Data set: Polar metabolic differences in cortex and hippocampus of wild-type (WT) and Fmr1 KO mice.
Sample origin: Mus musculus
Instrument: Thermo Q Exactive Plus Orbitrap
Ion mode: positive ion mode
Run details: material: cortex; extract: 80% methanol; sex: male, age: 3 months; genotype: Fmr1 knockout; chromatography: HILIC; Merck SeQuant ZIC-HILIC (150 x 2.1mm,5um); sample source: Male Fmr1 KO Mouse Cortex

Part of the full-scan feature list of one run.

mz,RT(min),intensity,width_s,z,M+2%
118.086,10.45,5.0e6,16,-,-
118.087,10.55,5.3e6,16,-,-
203.150,10.62,2.3e6,20,1,-
261.037,10.62,1.4e6,32,1,-
157.079,10.62,1.1e6,22,-,-
355.019,10.69,1.2e6,20,1,-
133.080,10.74,8.4e5,6,-,-
613.159,10.82,1.0e7,19,1,9
118.086,10.84,5.1e6,13,-,-
307.083,10.84,4.2e6,20,2,-
444.031,11.06,4.7e6,22,1,3
338.030,11.13,7.7e5,19,1,-
988.585,11.15,2.6e6,26,-,-
933.942,11.18,1.7e6,26,-,-
933.775,11.20,2.4e6,25,1,7
988.761,11.20,2.3e6,25,-,-
933.887,11.20,1.9e6,23,-,-
988.820,11.20,1.8e6,26,-,-
884.735,11.20,1.1e6,26,-,-
988.644,11.23,2.7e6,26,1,-
988.702,11.23,2.6e6,26,-,-
988.467,11.23,1.7e6,28,-,-
215.016,11.23,1.5e6,22,1,-
933.609,11.25,1.4e6,28,2,-
988.938,11.25,1.2e6,23,1,-
884.682,11.25,1.1e6,22,-,-
933.720,11.28,2.1e6,23,-,-
933.665,11.28,2.1e6,25,1,-
988.879,11.28,1.5e6,25,-,-
933.998,11.28,1.5e6,23,-,-
988.408,11.28,1.5e6,22,-,-
988.997,11.28,9.7e5,14,1,17
933.553,11.30,1.2e6,25,2,-
884.577,11.30,1.1e6,14,-,-
884.788,11.30,1.0e6,20,-,-
988.349,11.30,9.0e5,22,-,-
189.160,11.32,1.1e7,20,1,-
988.526,11.32,2.5e6,25,-,-
933.831,11.32,2.5e6,22,1,10
884.630,11.32,1.0e6,22,-,-
933.497,11.32,7.5e5,26,-,-
464.081,11.35,2.3e6,22,1,4
715.999,11.49,1.2e6,6,-,-
765.309,11.52,9.7e5,6,-,-
716.064,11.52,8.1e5,13,-,-
716.096,11.52,8.0e5,12,-,-
693.781,11.52,7.4e5,7,-,-
739.799,11.54,1.2e6,13,-,-
715.901,11.54,9.0e5,12,-,-
739.999,11.54,8.5e5,10,-,-
765.171,11.54,8.5e5,14,-,-
765.446,11.54,8.3e5,9,-,-
693.687,11.54,8.3e5,13,-,-
792.569,11.54,7.9e5,12,-,-
765.377,11.57,1.1e6,10,-,-
739.832,11.57,1.1e6,13,-,-
672.667,11.57,9.4e5,10,-,-
821.886,11.57,8.6e5,7,-,-
792.605,11.57,8.3e5,6,-,-
739.932,11.57,7.3e5,10,-,-
739.765,11.59,8.8e5,12,-,-
116.071,11.59,8.7e5,26,-,-
715.967,11.59,7.9e5,12,-,-
792.641,11.61,9.6e5,16,-,-
765.343,11.61,7.9e5,16,-,-
133.097,11.61,7.6e5,25,-,-
693.624,11.64,7.5e5,13,-,-
739.899,11.66,1.1e6,12,-,-
161.128,11.88,4.9e6,16,1,-
144.102,11.88,2.0e6,20,1,-
523.998,12.00,1.1e6,20,1,-
118.086,12.22,3.7e6,7,-,-
988.819,12.56,8.3e5,7,-,-
84.081,12.58,8.2e6,12,1,-
246.181,12.61,8.0e6,22,1,-
148.116,12.61,1.7e6,23,1,-
344.058,12.61,8.0e5,19,1,-
147.113,12.63,2.6e7,16,1,-
130.086,12.63,1.8e7,16,1,-
118.086,12.63,5.0e6,25,-,-
88.076,12.63,3.1e6,154,-,-
322.077,12.63,1.7e6,17,1,-
129.102,12.63,9.8e5,23,-,-
191.103,12.63,9.3e5,20,1,-
118.086,12.73,5.2e6,16,-,-
169.095,12.75,1.1e6,28,-,-
123.055,12.80,2.9e6,128,-,-
175.119,12.85,8.0e6,6,-,-
137.071,13.04,5.3e6,38,1,-
158.092,13.19,1.1e6,29,1,-
175.119,13.21,6.4e7,29,1,-
176.116,13.21,9.1e5,30,1,-
130.098,13.21,8.1e5,28,-,-
118.086,13.24,6.2e6,38,-,-
74.097,13.24,4.4e6,156,-,-
116.071,13.24,7.3e5,35,-,-
113.108,13.70,2.1e6,29,-,-
189.135,13.75,1.5e6,22,1,-
118.086,13.77,5.7e6,29,-,-
123.055,13.80,2.8e6,37,-,-
119.086,14.06,7.8e5,395,-,-
118.086,14.26,5.6e6,13,-,-
113.108,14.33,2.0e6,7,-,-
118.086,14.38,6.0e6,7,-,-
157.079,14.84,1.5e6,9,1,-
118.086,14.87,6.8e6,94,-,-
88.076,14.89,3.8e6,143,-,-
113.108,15.04,2.4e6,41,-,-
119.086,15.09,7.7e5,10,-,-
88.076,15.11,3.8e6,20,-,-
74.097,15.13,4.4e6,64,-,-
113.108,15.16,2.3e6,44,-,-
119.086,15.33,7.9e5,9,-,-
123.055,15.40,3.0e6,101,-,-
104.107,15.45,8.9e5,6,-,-
119.086,15.50,7.6e5,9,-,-
113.108,15.87,2.3e6,9,-,-
88.076,15.89,4.1e6,20,-,-
74.097,15.94,4.5e6,25,-,-
119.086,16.21,8.2e5,15,-,-
123.055,16.23,3.0e6,20,-,-
171.149,16.30,3.9e6,485,-,-
119.086,16.30,9.3e5,12,-,-
74.097,16.40,4.3e6,7,-,-
